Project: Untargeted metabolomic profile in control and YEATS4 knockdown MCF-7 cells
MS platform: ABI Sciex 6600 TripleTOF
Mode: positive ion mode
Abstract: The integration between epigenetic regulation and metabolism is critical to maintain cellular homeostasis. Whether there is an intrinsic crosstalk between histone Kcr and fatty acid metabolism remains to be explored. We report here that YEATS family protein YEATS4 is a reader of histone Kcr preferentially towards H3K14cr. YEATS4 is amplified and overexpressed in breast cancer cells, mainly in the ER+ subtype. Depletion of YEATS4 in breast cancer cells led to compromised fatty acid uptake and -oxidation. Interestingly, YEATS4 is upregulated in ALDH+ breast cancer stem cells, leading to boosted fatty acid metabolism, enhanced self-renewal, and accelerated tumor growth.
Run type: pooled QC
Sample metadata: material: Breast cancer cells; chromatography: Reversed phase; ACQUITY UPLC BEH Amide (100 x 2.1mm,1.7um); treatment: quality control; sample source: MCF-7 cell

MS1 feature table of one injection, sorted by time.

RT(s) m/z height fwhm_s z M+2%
21 250.998 2.8e4 3 - -
25 251.019 1.5e4 4 - -
27 136.079 3.5e4 6 1 -
29 663.547 1.5e5 3 1 7
30 575.578 1.6e4 3 1 -
32 394.307 1.5e6 2 1 -
32 377.280 1.4e6 2 1 -
32 338.356 5.1e5 2 1 -
32 398.257 7.0e4 2 - -
32 448.309 1.8e4 2 - -
32 226.188 1.6e4 3 - -
32 431.283 1.5e4 2 - -
33 282.290 1.8e5 3 1 -
33 401.357 4.2e4 3 1 -
33 520.527 2.4e4 2 1 -
33 280.274 2.4e4 3 1 -
33 310.322 1.8e4 3 - -
33 518.514 1.8e4 2 1 -
33 421.332 1.8e4 3 1 -
34 477.363 3.9e4 3 1 3
34 492.494 1.5e4 3 - -
34 355.078 8.6e4 2 - -
34 336.338 1.5e4 4 1 -
35 415.230 2.3e6 2 1 3
35 432.256 2.6e5 2 1 -
35 119.089 8.6e4 2 - -
35 281.150 3.7e4 3 - -
35 550.289 2.8e4 3 1 -
35 437.211 2.3e4 3 - -
35 272.270 2.2e4 2 - -
35 295.129 2.1e4 2 1 -
35 135.085 2.0e4 2 - -
35 460.289 1.8e4 3 - -
35 397.217 1.7e4 2 - -
35 228.204 8.6e4 3 1 -
35 889.536 4.3e4 2 1 25
36 884.584 1.4e5 3 1 23
36 867.557 1.1e5 3 1 24
36 849.544 3.2e4 5 1 -
36 171.155 1.8e4 2 - -
37 385.291 1.4e6 4 1 -
37 821.569 1.5e5 3 1 16
37 838.596 1.4e5 3 1 14
37 843.554 4.7e4 3 1 30
37 365.319 4.1e4 4 1 -
37 389.321 4.0e4 5 1 -
37 367.334 1.8e4 4 1 -
37 878.593 1.8e4 3 1 -
38 339.304 1.5e6 3 1 2
38 387.305 1.6e5 4 1 -
38 363.304 8.1e4 3 1 -
38 361.287 7.8e4 4 1 -
38 803.557 6.2e4 3 1 26
38 793.536 2.9e4 3 1 -
38 415.337 2.7e4 3 1 -
38 359.271 2.1e4 3 1 -
38 810.562 1.9e4 5 - -
39 337.287 1.6e5 4 1 -
39 313.286 1.1e5 3 1 2
39 325.286 4.8e4 4 1 -
39 795.551 2.1e4 3 1 -
39 785.544 2.1e4 4 1 30
39 792.607 1.9e4 3 - -
39 311.272 4.8e5 3 1 -
39 80.051 8.4e4 2 - -
39 285.253 3.9e4 3 1 -
39 764.576 2.5e4 3 1 -
39 747.548 2.5e4 2 1 23
39 335.270 2.1e4 3 1 -
39 202.092 1.8e4 2 - -
40 316.334 1.0e5 3 1 -
40 558.461 2.2e4 2 1 18
41 288.302 8.4e5 3 1 1
41 300.301 5.4e4 2 1 -
41 74.062 3.1e4 3 - -
41 199.151 3.1e4 2 - -
41 130.068 2.1e4 4 1 -
42 136.066 2.7e4 5 1 -
44 625.546 9.0e4 4 1 30
44 599.528 6.7e4 3 1 -
44 355.078 6.3e4 4 1 -
44 623.530 5.9e4 3 1 -
44 649.546 5.8e4 3 1 -
44 651.560 3.9e4 4 1 19
44 597.513 2.6e4 6 1 -
44 196.104 1.8e4 2 - -
44 577.544 1.0e6 3 1 7
44 575.528 5.8e5 3 1 -
44 603.560 4.0e5 3 1 12
44 549.512 3.2e5 2 1 13
44 547.495 1.2e5 2 1 -
44 601.544 5.8e4 3 1 -
44 573.511 3.8e4 3 - -
44 563.525 3.3e4 4 1 10
44 589.543 3.1e4 3 1 -
44 771.547 2.1e4 4 - -
44 597.510 1.8e4 4 1 -
44 591.557 1.8e4 3 1 -
44 749.563 1.7e4 3 - -
44 792.607 1.7e4 3 - -
